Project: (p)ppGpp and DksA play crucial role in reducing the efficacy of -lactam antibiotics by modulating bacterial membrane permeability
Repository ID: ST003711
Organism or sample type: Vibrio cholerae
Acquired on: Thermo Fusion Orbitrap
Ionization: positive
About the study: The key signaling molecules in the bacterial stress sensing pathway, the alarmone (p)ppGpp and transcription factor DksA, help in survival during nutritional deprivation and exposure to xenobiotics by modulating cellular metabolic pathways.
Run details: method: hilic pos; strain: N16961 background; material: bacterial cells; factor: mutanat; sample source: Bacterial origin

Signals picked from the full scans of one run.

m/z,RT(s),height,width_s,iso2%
705.5431,1231,4.8e3,28,-
382.6701,1231,4.2e3,19,-
268.2384,1233,1.7e4,11,-
286.7766,1233,6.4e3,73,-
534.5591,1233,5.3e3,90,-
269.8137,1233,4.8e3,67,-
347.3158,1233,4.5e3,21,-
334.1122,1235,1.9e4,11,-
500.6270,1235,6.5e3,60,-
227.2118,1235,6.1e3,18,-
906.2598,1237,4.9e3,18,-
331.7618,1237,4.3e3,16,-
247.1806,1238,1.2e4,18,-
460.6265,1238,7.6e3,73,-
293.1959,1238,4.4e3,41,-
254.2227,1240,2.7e4,16,-
400.6415,1240,5.2e3,14,-
403.1107,1240,4.9e3,27,-
213.1962,1242,1.2e4,16,-
376.6837,1242,1.1e4,94,-
548.5356,1242,5.2e3,25,-
209.2012,1244,4.8e3,11,-
240.2071,1245,2.0e4,21,-
157.1700,1245,5.7e3,37,-
298.0616,1245,5.0e3,14,-
380.3372,1245,4.7e3,28,-
152.8883,1245,4.5e3,25,-
181.1700,1247,6.6e3,18,-
221.1384,1249,4.6e3,69,-
226.1914,1251,3.8e4,32,-
81.0449,1251,4.4e3,23,-
115.0503,1251,4.4e3,19,-
306.2721,1251,4.3e3,27,-
137.1074,1251,4.3e3,35,-
134.0635,1252,5.3e3,66,-
75.0999,1252,4.9e3,16,-
374.6860,1254,9.3e3,101,-
146.1652,1254,4.2e3,30,-
212.1183,1256,8.4e3,27,-
705.4194,1256,4.7e3,37,-
